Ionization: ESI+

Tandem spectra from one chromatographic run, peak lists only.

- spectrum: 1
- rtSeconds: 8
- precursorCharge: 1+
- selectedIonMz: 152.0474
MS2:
58.0656;202
59.0735;316
70.9421;85
84.9598;73
100.0245;99
110.0089;29
111.9683;123
113.9636;36
118.0353;35
128.0196;162
129.0205;69
129.9792;37
146.0303;29
152.0474;999

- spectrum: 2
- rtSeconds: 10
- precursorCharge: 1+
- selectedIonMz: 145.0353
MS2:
56.9653;27
62.9294;21
71.0496;21
84.9599;999
85.9634;24
97.0077;38
98.0600;17
98.0967;15
99.0442;59
102.9704;248
120.9809;128
121.9663;105
122.0194;501
127.0389;15

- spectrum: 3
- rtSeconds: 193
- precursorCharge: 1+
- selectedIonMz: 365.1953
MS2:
81.0701;669
86.0967;870
93.0699;565
95.0855;608
133.1012;557
145.1011;593
243.1747;577
271.1698;641
283.1692;503
301.1800;784
311.0912;484
311.2011;567
329.2117;959
365.1951;999

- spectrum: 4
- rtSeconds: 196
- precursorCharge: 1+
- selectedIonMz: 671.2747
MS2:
70.0655;17
86.0966;31
136.0760;16
164.0708;34
180.1023;22
301.1541;42
343.1658;999
344.1695;110
359.1584;38
438.2037;18
450.2392;17
466.2344;122
467.2412;51
671.2737;66

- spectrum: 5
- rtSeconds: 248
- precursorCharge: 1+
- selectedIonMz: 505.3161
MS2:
107.0855;576
119.0856;562
145.1011;690
147.1171;643
149.1327;691
159.1170;739
173.1327;934
187.1485;658
191.1432;730
202.0841;652
313.1518;697
353.2467;578
371.2591;639
505.3122;999

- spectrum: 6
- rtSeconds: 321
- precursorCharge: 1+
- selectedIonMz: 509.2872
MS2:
95.0857;114
109.1010;76
123.0550;59
145.1009;63
149.0963;94
162.1129;132
165.0908;112
175.1121;77
189.1279;62
257.9576;57
292.3161;60
325.3229;73
470.9484;60
509.2839;999

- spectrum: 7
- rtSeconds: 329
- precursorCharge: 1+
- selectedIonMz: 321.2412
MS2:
81.0700;160
93.0700;55
95.0856;181
109.1012;68
113.0960;72
121.1014;51
131.0854;73
161.1323;58
165.0913;151
173.1334;54
175.1122;58
277.2296;51
303.2310;156
321.2402;999

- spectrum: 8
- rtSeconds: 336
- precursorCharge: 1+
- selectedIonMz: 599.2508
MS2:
85.0285;26
103.0391;32
126.0220;41
162.1126;999
163.1161;252
164.1178;109
292.6926;27
337.2524;36
464.1819;102
464.2706;29
465.1881;31
465.2834;29
539.2620;27
599.2513;33

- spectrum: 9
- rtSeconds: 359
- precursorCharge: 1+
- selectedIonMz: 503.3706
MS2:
107.0858;6
159.1169;5
485.3602;124
486.3647;17
503.3712;999

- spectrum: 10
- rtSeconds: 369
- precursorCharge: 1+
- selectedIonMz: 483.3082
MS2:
149.0964;37
184.0725;30
237.1572;30
311.2597;45
410.2561;43
483.3060;999

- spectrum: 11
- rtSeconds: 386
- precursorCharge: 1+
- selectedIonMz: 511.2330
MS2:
97.8568;27
113.0477;22
149.0961;33
165.0920;24
174.8694;22
285.3095;25
315.9777;24
319.7125;22
415.7128;29
452.2180;87
511.2347;999

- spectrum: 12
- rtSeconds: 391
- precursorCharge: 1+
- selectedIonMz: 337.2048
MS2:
50.0446;40
52.9805;47
123.0440;67
243.0902;319
261.1009;212
307.0802;56
319.1942;347
337.2040;999

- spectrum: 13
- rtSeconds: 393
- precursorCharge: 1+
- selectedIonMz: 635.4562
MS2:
68.0077;32
148.0040;138
224.0661;41
243.0905;86
261.1010;51
319.1938;166
337.2053;999
338.2071;66
355.2167;653
356.2177;48
378.2344;62
484.2522;42
582.8258;42

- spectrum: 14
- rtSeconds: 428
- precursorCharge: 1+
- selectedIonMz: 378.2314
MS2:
80.9480;19
81.0700;14
137.9687;15
337.2051;412
337.9800;15
338.2063;28
343.2217;75
355.2159;999
356.2197;70
373.2263;132
378.2312;64

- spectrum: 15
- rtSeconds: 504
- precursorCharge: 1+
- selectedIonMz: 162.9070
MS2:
75.0321;643
84.9670;756
122.0719;999
136.0877;769

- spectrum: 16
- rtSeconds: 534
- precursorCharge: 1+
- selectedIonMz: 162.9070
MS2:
122.0717;999

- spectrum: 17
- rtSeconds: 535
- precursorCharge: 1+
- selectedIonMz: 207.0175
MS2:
80.9479;51
83.0606;191
115.9640;883
116.0528;33
120.0807;29
124.0870;294
133.9747;359
148.0871;178
156.9909;46
165.1136;999
165.9907;42
166.0979;236
184.0017;121
190.0974;44
